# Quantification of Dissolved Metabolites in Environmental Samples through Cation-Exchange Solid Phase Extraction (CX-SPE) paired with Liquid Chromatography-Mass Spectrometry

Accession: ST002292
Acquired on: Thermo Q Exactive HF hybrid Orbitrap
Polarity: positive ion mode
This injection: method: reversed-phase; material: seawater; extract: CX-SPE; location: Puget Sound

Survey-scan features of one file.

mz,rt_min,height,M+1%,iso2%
323.102,1.32,8.2e4,-,-
127.047,1.32,3.1e5,-,-
180.088,1.32,1.6e5,-,-
277.105,1.32,1.5e5,-,-
133.086,1.32,1.2e5,-,-
217.039,1.33,2.5e5,-,-
212.060,1.33,1.9e5,-,-
139.052,1.33,1.5e5,-,-
179.128,1.33,1.3e5,-,-
177.112,1.33,8.8e4,-,-
136.052,1.33,8.3e4,-,-
163.050,1.33,8.2e4,-,-
270.155,1.33,3.4e5,-,-
258.065,1.33,1.9e5,-,-
235.049,1.33,1.2e5,-,-
110.522,1.33,1.2e5,-,-
147.055,1.33,1.1e5,-,-
223.108,1.33,8.4e4,-,-
225.110,1.33,7.5e4,-,-
155.994,1.33,7.1e4,-,-
235.118,1.33,6.8e4,-,-
189.044,1.34,1.0e5,-,-
138.555,1.34,3.6e5,-,-
155.107,1.34,2.4e5,-,-
208.028,1.34,1.3e5,-,-
209.139,1.34,7.4e4,-,-
298.186,1.35,3.6e5,-,-
275.110,1.35,2.0e5,-,-
170.081,1.35,1.3e5,-,-
173.129,1.35,1.3e5,-,-
303.142,1.35,1.2e5,-,-
233.011,1.35,7.1e4,-,-
253.128,1.35,3.2e5,-,-
412.074,1.35,3.1e5,16,-
316.197,1.35,3.0e5,17,-
158.118,1.35,2.7e5,-,-
109.065,1.35,1.7e5,-,-
282.134,1.35,1.3e5,-,-
344.228,1.35,9.2e4,-,-
268.155,1.35,8.9e4,-,-
246.055,1.36,2.3e5,-,-
258.080,1.36,1.1e5,-,-
222.682,1.36,9.0e4,-,-
97.065,1.36,3.4e5,-,-
367.028,1.36,3.4e5,11,-
267.134,1.36,2.6e5,-,-
162.055,1.36,2.1e5,-,-
312.012,1.36,2.1e5,-,-
332.999,1.36,1.9e5,-,-
142.080,1.36,1.3e5,-,-
378.021,1.36,1.3e5,-,-
235.075,1.36,1.2e5,-,-
346.071,1.36,9.4e4,-,-
493.078,1.36,8.9e4,-,-
323.055,1.36,8.8e4,-,-
196.097,1.36,8.5e4,-,-
326.218,1.36,7.7e4,-,-
588.089,1.36,6.9e4,-,-
316.017,1.37,3.8e5,14,-
184.133,1.37,3.7e5,-,-
244.986,1.37,3.1e5,-,-
222.076,1.37,2.3e5,-,-
326.001,1.37,2.2e5,-,-
218.048,1.37,2.0e5,-,-
157.086,1.37,1.7e5,-,-
452.116,1.37,1.5e5,-,-
480.010,1.37,1.4e5,-,-
673.051,1.37,1.2e5,-,-
327.039,1.37,1.2e5,-,-
435.090,1.37,1.1e5,-,-
330.023,1.37,1.1e5,-,-
513.009,1.37,1.1e5,-,-
340.966,1.37,1.1e5,-,-
344.012,1.37,1.1e5,-,-
239.103,1.37,1.0e5,-,-
300.509,1.37,1.0e5,-,-
225.936,1.37,9.8e4,-,-
353.997,1.37,9.8e4,-,-
538.063,1.37,9.1e4,-,-
501.992,1.37,8.3e4,-,-
223.004,1.37,8.3e4,-,-
291.138,1.37,7.7e4,-,-
671.104,1.37,7.3e4,-,-
252.087,1.37,7.1e4,-,-
204.066,1.37,6.9e4,-,-
474.021,1.37,6.7e4,-,-
325.015,1.37,6.6e4,-,-
298.006,1.38,4.5e5,10,-
166.086,1.38,4.0e5,-,-
183.102,1.38,2.4e5,-,-
305.044,1.38,2.2e5,-,-
150.085,1.38,1.9e5,-,-
279.995,1.38,1.6e5,-,-
155.070,1.38,8.4e4,-,-
153.055,1.38,8.2e4,-,-
673.582,1.38,8.1e4,-,-
304.023,1.38,7.9e4,-,-
410.059,1.38,7.5e4,-,-
187.050,1.38,7.3e4,-,-
252.144,1.38,1.3e5,-,-
129.055,1.38,1.1e5,-,-
426.054,1.38,6.7e4,-,-
211.115,1.39,3.8e5,-,-
228.142,1.39,1.4e5,-,-
229.155,1.39,9.4e4,-,-
210.044,1.39,9.2e4,-,-
198.149,1.39,8.4e4,-,-
97.040,1.40,1.7e5,-,-
237.124,1.40,1.1e5,-,-
126.039,1.40,7.6e4,-,-
135.081,1.40,7.9e4,-,-
394.990,1.40,7.4e4,-,-
173.081,1.41,1.5e5,-,-
137.060,1.41,8.9e4,-,-
196.061,1.41,8.5e4,-,-
214.906,1.41,7.1e4,-,-
157.043,1.41,2.7e5,-,-
134.036,1.41,1.3e5,-,-
110.522,1.41,1.1e5,-,-
178.050,1.41,7.2e4,-,-
242.011,1.41,7.0e4,-,-
127.039,1.42,2.9e5,-,-
226.039,1.42,1.4e5,-,-
153.066,1.42,1.4e5,-,-
142.080,1.42,1.0e5,-,-
122.529,1.42,6.9e4,-,-
167.082,1.42,6.9e4,-,-
273.127,1.43,1.2e5,-,-
174.055,1.43,7.4e4,-,-
249.124,1.43,7.0e4,-,-
155.045,1.43,1.6e5,-,-
165.102,1.43,8.9e4,-,-
396.018,1.43,7.6e4,-,-
350.012,1.44,4.3e5,12,-
391.039,1.44,3.0e5,16,-
368.023,1.44,1.6e5,-,-
157.086,1.44,1.4e5,-,-
365.985,1.44,1.2e5,-,-
352.028,1.44,1.0e5,-,-
139.982,1.45,1.3e5,-,-
180.066,1.45,1.2e5,-,-
160.076,1.45,1.1e5,-,-
99.014,1.45,8.3e4,-,-
185.117,1.45,7.7e4,-,-
194.081,1.45,1.1e5,-,-
160.133,1.45,9.7e4,-,-
361.989,1.45,8.9e4,-,-
142.080,1.46,8.1e4,-,-
142.086,1.46,1.7e5,-,-
136.051,1.46,8.6e4,-,-
180.102,1.47,3.1e5,11,-
165.969,1.47,2.5e5,-,-
126.055,1.47,1.1e5,-,-
185.117,1.47,8.2e4,-,-
141.055,1.47,6.9e4,-,-
163.971,1.47,2.9e5,-,-
157.086,1.47,2.2e5,-,-
125.060,1.47,1.6e5,-,-
183.149,1.48,2.4e5,-,-
208.133,1.48,1.4e5,-,-
155.118,1.48,2.9e5,-,-
173.129,1.48,1.2e5,-,-
135.056,1.48,6.6e4,-,-
146.060,1.49,3.9e5,11,-
127.076,1.50,3.9e5,-,-
175.971,1.50,8.5e4,-,-
177.969,1.50,8.2e4,-,-
128.107,1.51,2.6e5,-,-
146.118,1.51,9.9e4,-,-
142.080,1.51,8.7e4,-,-
195.959,1.51,8.6e4,-,-
154.050,1.52,9.8e4,-,-
253.119,1.52,9.4e4,-,-
209.139,1.52,6.6e4,-,-
184.072,1.52,1.1e5,-,-
185.117,1.52,9.7e4,-,-
130.008,1.53,3.9e5,-,-
223.108,1.53,1.2e5,-,-
154.086,1.53,9.7e4,-,-
197.100,1.54,3.0e5,10,-
179.128,1.54,1.6e5,-,-
201.110,1.54,8.8e4,-,-
224.186,1.54,1.0e5,-,-
214.126,1.54,9.6e4,-,-
102.533,1.55,6.7e4,-,-
112.040,1.55,6.6e4,-,-
110.522,1.55,1.4e5,-,-
213.925,1.55,7.7e4,-,-
183.149,1.56,9.1e4,-,-
147.102,1.56,1.7e5,-,-
188.128,1.56,1.2e5,-,-
169.085,1.56,8.4e4,-,-
131.107,1.58,4.2e5,-,-
141.091,1.58,3.5e5,11,-
117.091,1.58,2.6e5,-,-
166.144,1.58,2.3e5,-,-
123.555,1.58,1.3e5,-,-
135.062,1.58,9.8e4,-,-
181.084,1.58,6.6e4,-,-
233.070,1.58,1.5e5,-,-
